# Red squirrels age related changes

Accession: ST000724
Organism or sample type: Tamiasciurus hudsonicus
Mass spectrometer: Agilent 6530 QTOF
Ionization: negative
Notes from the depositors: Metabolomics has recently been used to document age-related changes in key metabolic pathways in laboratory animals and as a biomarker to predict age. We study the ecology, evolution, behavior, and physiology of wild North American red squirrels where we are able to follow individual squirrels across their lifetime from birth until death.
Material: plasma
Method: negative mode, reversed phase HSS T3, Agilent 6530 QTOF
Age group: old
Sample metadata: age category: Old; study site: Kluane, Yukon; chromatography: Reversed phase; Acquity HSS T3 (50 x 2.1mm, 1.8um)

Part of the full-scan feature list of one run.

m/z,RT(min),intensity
264.967,0.75,2.6e3
369.003,0.75,2.5e3
209.028,0.75,2.3e3
354.933,0.75,1.7e3
132.868,0.75,1.3e3
310.969,0.75,7.7e3
315.083,0.75,2.9e3
156.915,0.75,2.5e3
176.993,0.75,1.4e3
294.815,0.75,1.3e3
234.859,0.76,2.4e3
160.024,0.76,1.8e3
186.984,0.77,4.2e3
206.987,0.77,2.2e3
361.039,0.77,1.8e3
331.071,0.77,1.6e3
342.885,0.77,1.5e3
204.986,0.78,6.7e3
154.918,0.78,6.0e3
226.970,0.78,3.9e3
260.025,0.78,2.8e3
212.876,0.78,2.1e3
214.876,0.78,1.7e3
134.866,0.78,1.7e3
96.960,0.79,8.9e3
164.948,0.79,3.6e3
155.002,0.79,2.2e3
165.040,0.79,2.2e3
160.961,0.79,2.0e3
289.062,0.79,1.7e3
236.858,0.79,1.7e3
176.899,0.79,1.5e3
226.062,0.79,1.4e3
148.042,0.80,4.8e3
283.066,0.80,3.2e3
266.974,0.80,3.1e3
216.909,0.80,2.6e3
102.957,0.80,1.7e3
190.972,0.80,8.2e3
252.963,0.80,5.8e3
171.007,0.81,3.4e3
274.946,0.81,2.7e3
301.035,0.81,2.2e3
250.952,0.81,2.1e3
195.048,0.81,1.9e3
134.017,0.82,5.9e3
213.889,0.82,4.5e3
166.017,0.82,2.3e3
143.033,0.82,2.0e3
245.029,0.84,3.9e3
258.999,0.85,8.3e3
270.090,0.85,7.7e3
388.099,0.85,1.7e3
320.989,0.85,4.5e3
371.010,0.85,2.6e3
256.043,0.85,2.2e3
118.996,0.88,6.6e3
161.007,0.89,2.0e3
372.106,0.90,4.5e3
116.069,0.90,4.4e3
241.048,0.90,3.1e3
308.934,0.90,2.0e3
306.937,0.90,1.7e3
202.974,0.92,5.0e3
189.003,0.92,4.6e3
216.041,0.92,3.0e3
165.036,0.92,1.7e3
260.999,0.92,1.6e3
116.035,0.93,8.2e3
146.080,0.93,6.2e3
286.954,0.93,3.8e3
260.994,0.93,1.7e3
57.036,0.93,1.6e3
285.064,0.93,1.6e3
132.868,0.93,1.5e3
313.049,0.94,9.0e3
190.070,0.94,3.2e3
158.046,0.94,2.9e3
320.990,0.94,2.4e3
281.044,0.95,8.1e3
335.105,0.95,3.3e3
280.043,0.95,2.9e3
87.010,0.95,1.9e3
283.053,0.95,1.8e3
370.060,0.95,1.8e3
341.033,0.95,1.6e3
221.061,0.95,1.6e3
424.134,0.95,1.5e3
331.082,0.95,1.5e3
160.061,0.95,9.0e3
175.027,0.95,6.0e3
270.092,0.95,5.3e3
171.014,0.95,4.7e3
127.037,0.95,4.2e3
271.089,0.95,1.6e3
350.042,0.95,1.6e3
292.081,0.96,4.7e3
207.050,0.96,3.8e3
177.041,0.96,3.4e3
360.127,0.96,1.5e3
163.060,0.97,8.0e3
333.094,0.97,6.1e3
159.030,0.97,3.9e3
258.999,0.97,2.4e3
369.102,0.97,2.4e3
296.086,0.97,2.4e3
404.096,0.97,2.3e3
300.017,0.97,2.3e3
331.085,0.97,1.5e3
181.063,0.98,2.1e3
223.081,0.98,1.9e3
232.976,0.98,1.5e3
300.069,0.98,1.5e3
231.965,0.99,3.0e3
226.061,0.99,1.9e3
251.075,0.99,1.9e3
301.052,0.99,1.6e3
341.025,0.99,1.4e3
199.028,0.99,1.4e3
174.041,1.00,8.7e3
227.018,1.00,6.0e3
136.031,1.00,3.1e3
321.015,1.00,2.6e3
328.962,1.00,2.4e3
148.040,1.00,5.1e3
377.042,1.00,3.6e3
71.015,1.00,3.3e3
146.047,1.00,2.9e3
145.056,1.00,2.6e3
263.027,1.00,2.5e3
229.082,1.00,1.8e3
350.947,1.00,1.5e3
260.055,1.00,1.3e3
129.022,1.01,7.5e3
247.030,1.01,5.9e3
155.014,1.01,1.3e3
286.972,1.02,8.8e3
315.063,1.02,6.1e3
224.980,1.02,4.7e3
359.052,1.02,3.7e3
271.047,1.02,2.2e3
245.056,1.02,1.9e3
153.005,1.02,1.5e3
62.992,1.03,4.7e3
381.032,1.03,3.7e3
254.970,1.03,2.0e3
278.123,1.03,1.7e3
361.046,1.03,1.3e3
111.009,1.05,5.8e3
310.969,1.05,7.6e3
248.980,1.05,5.3e3
405.033,1.05,2.6e3
116.071,1.05,1.5e3
218.046,1.05,1.4e3
270.962,1.06,2.8e3
304.048,1.06,1.4e3
332.952,1.07,3.1e3
136.995,1.07,2.6e3
195.045,1.07,1.8e3
226.065,1.07,1.5e3
161.048,1.08,3.6e3
213.889,1.08,3.1e3
216.909,1.09,4.8e3
379.092,1.09,2.7e3
156.915,1.09,1.9e3
145.058,1.09,1.8e3
289.063,1.09,1.7e3
144.031,1.09,1.6e3
157.012,1.10,8.0e3
169.046,1.10,4.0e3
247.043,1.10,3.5e3
396.045,1.10,1.5e3
238.031,1.10,3.2e3
203.023,1.10,2.9e3
250.958,1.10,1.8e3
118.942,1.10,1.7e3
252.947,1.10,1.7e3
194.927,1.10,1.5e3
360.127,1.10,1.4e3
193.069,1.11,4.0e3
300.017,1.11,2.6e3
254.980,1.11,2.4e3
316.103,1.11,1.6e3
308.103,1.11,1.5e3
268.075,1.12,2.8e3
131.036,1.12,1.6e3
357.103,1.13,1.8e3
304.052,1.13,1.3e3
129.026,1.14,3.3e3
160.842,1.14,2.0e3
187.025,1.14,1.5e3
215.886,1.15,1.9e3
229.032,1.16,8.4e3
197.808,1.16,5.4e3
167.007,1.16,4.8e3
195.810,1.17,5.2e3
258.952,1.17,4.3e3
162.838,1.17,2.2e3
196.959,1.17,1.8e3
273.053,1.17,1.6e3
376.978,1.17,1.4e3
277.860,1.18,5.3e3
279.858,1.18,5.1e3
314.987,1.18,2.2e3
300.995,1.18,1.9e3
207.052,1.18,1.9e3
361.094,1.18,1.5e3
241.884,1.18,1.4e3
137.035,1.20,3.2e3
199.804,1.20,2.8e3
308.098,1.20,3.6e3
268.053,1.21,7.0e3
372.104,1.21,6.3e3
288.879,1.21,2.7e3
164.012,1.21,2.3e3
247.984,1.22,5.5e3
185.995,1.22,4.4e3
240.044,1.22,3.0e3
196.023,1.22,2.6e3
165.039,1.22,1.6e3
269.082,1.23,3.7e3
396.115,1.23,3.4e3
290.878,1.23,2.0e3
255.822,1.23,1.3e3
288.120,1.24,2.3e3
204.085,1.25,1.6e3
115.037,1.26,7.8e3
71.014,1.26,2.6e3
231.096,1.26,1.7e3
531.156,1.26,1.4e3
292.079,1.28,2.1e3
379.092,1.28,1.9e3
270.975,1.28,1.5e3
160.061,1.29,4.4e3
171.039,1.29,2.6e3
158.080,1.29,2.4e3
155.013,1.30,2.3e3
291.034,1.30,2.0e3
248.992,1.30,1.5e3
269.076,1.30,3.0e3
139.001,1.30,1.6e3
239.022,1.30,1.4e3
203.055,1.31,1.4e3
218.043,1.32,2.1e3
61.989,1.32,1.3e3
383.122,1.33,9.2e3
99.009,1.33,4.1e3
360.128,1.33,2.9e3
207.050,1.33,2.0e3
248.054,1.34,5.8e3
238.025,1.34,5.4e3
216.042,1.34,5.2e3
342.057,1.34,4.5e3
300.016,1.34,4.1e3
240.023,1.34,2.1e3
441.081,1.34,1.5e3
503.079,1.34,1.4e3
111.019,1.34,1.3e3
320.075,1.35,7.7e3
385.100,1.35,7.7e3
306.056,1.35,3.7e3
285.063,1.35,1.5e3
470.129,1.35,1.3e3
136.992,1.35,7.6e3
185.007,1.35,5.0e3
407.084,1.35,4.6e3
282.043,1.35,2.9e3
301.049,1.35,2.7e3
405.113,1.35,2.5e3
324.073,1.35,1.6e3
349.020,1.35,1.5e3
361.090,1.36,7.9e3
306.983,1.36,2.1e3
230.997,1.37,2.3e3
306.980,1.37,2.1e3
328.963,1.37,1.8e3
341.030,1.38,5.7e3
333.094,1.39,4.5e3
379.094,1.39,2.9e3
511.142,1.39,2.1e3
260.024,1.40,3.0e3
611.145,1.40,1.8e3
191.028,1.40,4.1e3
347.109,1.41,7.0e3
163.055,1.41,1.8e3
324.080,1.41,1.6e3
188.047,1.41,1.5e3
313.907,1.41,1.4e3
201.042,1.42,1.7e3
194.928,1.42,1.6e3
283.103,1.44,7.7e3
222.989,1.44,7.7e3
139.016,1.44,3.6e3
327.034,1.44,2.2e3
103.132,1.44,1.9e3
331.115,1.44,1.6e3
193.070,1.44,1.3e3
297.057,1.46,1.9e3
394.105,1.46,1.7e3
202.071,1.46,1.6e3
142.050,1.47,1.7e3
131.048,1.47,1.4e3
167.033,1.49,1.6e3
145.056,1.50,2.7e3
312.110,1.50,2.3e3
187.026,1.50,3.8e3
188.003,1.50,3.7e3
231.049,1.50,3.2e3
216.047,1.50,1.6e3
279.044,1.50,1.6e3
188.045,1.51,2.8e3
204.087,1.52,2.9e3
245.061,1.52,2.5e3
324.099,1.52,1.3e3
191.022,1.53,5.9e3
256.115,1.53,5.8e3
304.058,1.53,4.9e3
389.187,1.53,2.6e3
273.070,1.53,1.9e3
172.052,1.53,1.7e3
318.080,1.53,1.4e3
264.048,1.53,1.4e3
243.068,1.54,6.5e3
173.007,1.54,2.5e3
311.137,1.54,2.1e3
130.188,1.54,1.7e3
214.073,1.54,1.4e3
257.074,1.54,1.4e3
163.055,1.55,3.3e3
253.092,1.55,2.8e3
239.020,1.55,1.9e3
197.024,1.55,1.8e3
291.039,1.55,1.7e3
141.013,1.55,1.5e3
133.050,1.55,5.9e3
199.025,1.55,1.9e3
331.111,1.55,1.4e3
99.045,1.56,3.4e3
359.098,1.56,3.0e3
183.032,1.56,2.2e3
219.007,1.56,2.1e3
143.035,1.57,6.1e3
429.125,1.58,1.7e3
175.063,1.59,1.9e3
307.058,1.59,1.6e3
113.021,1.60,2.6e3
283.161,1.60,3.2e3
475.167,1.60,2.0e3
226.074,1.60,1.9e3
173.043,1.60,1.7e3
265.044,1.61,4.3e3
269.081,1.61,3.6e3
310.149,1.61,2.6e3
154.015,1.61,2.6e3
420.150,1.61,2.1e3
199.074,1.61,1.7e3
205.038,1.62,8.0e3
174.077,1.62,7.6e3
159.030,1.62,6.9e3
188.048,1.62,3.6e3
255.960,1.62,2.4e3
292.927,1.62,2.3e3
181.062,1.62,2.2e3
257.957,1.62,2.0e3
306.052,1.62,1.9e3
250.038,1.62,1.8e3
266.058,1.62,1.6e3
303.205,1.62,1.5e3
218.062,1.62,1.4e3
361.108,1.62,1.3e3
290.930,1.63,2.4e3
264.051,1.63,2.4e3
183.035,1.63,1.9e3
210.054,1.63,1.5e3
165.037,1.64,2.5e3
145.052,1.65,3.7e3
177.075,1.65,3.4e3
162.998,1.65,1.4e3
164.835,1.66,4.1e3
244.045,1.67,2.0e3
201.041,1.67,1.4e3
403.047,1.71,1.4e3
197.807,1.72,3.6e3
265.042,1.72,3.4e3
128.054,1.72,2.7e3
199.804,1.72,1.8e3
910.268,1.72,1.3e3
273.072,1.73,4.9e3
195.811,1.73,2.7e3
227.066,1.73,2.0e3
201.038,1.76,1.5e3
227.904,1.78,2.0e3
219.078,1.81,2.4e3
217.031,1.81,1.5e3
229.901,1.81,1.4e3
393.102,1.82,7.7e3
475.169,1.82,3.8e3
243.096,1.82,1.9e3
203.056,1.83,4.7e3
312.094,1.83,1.5e3
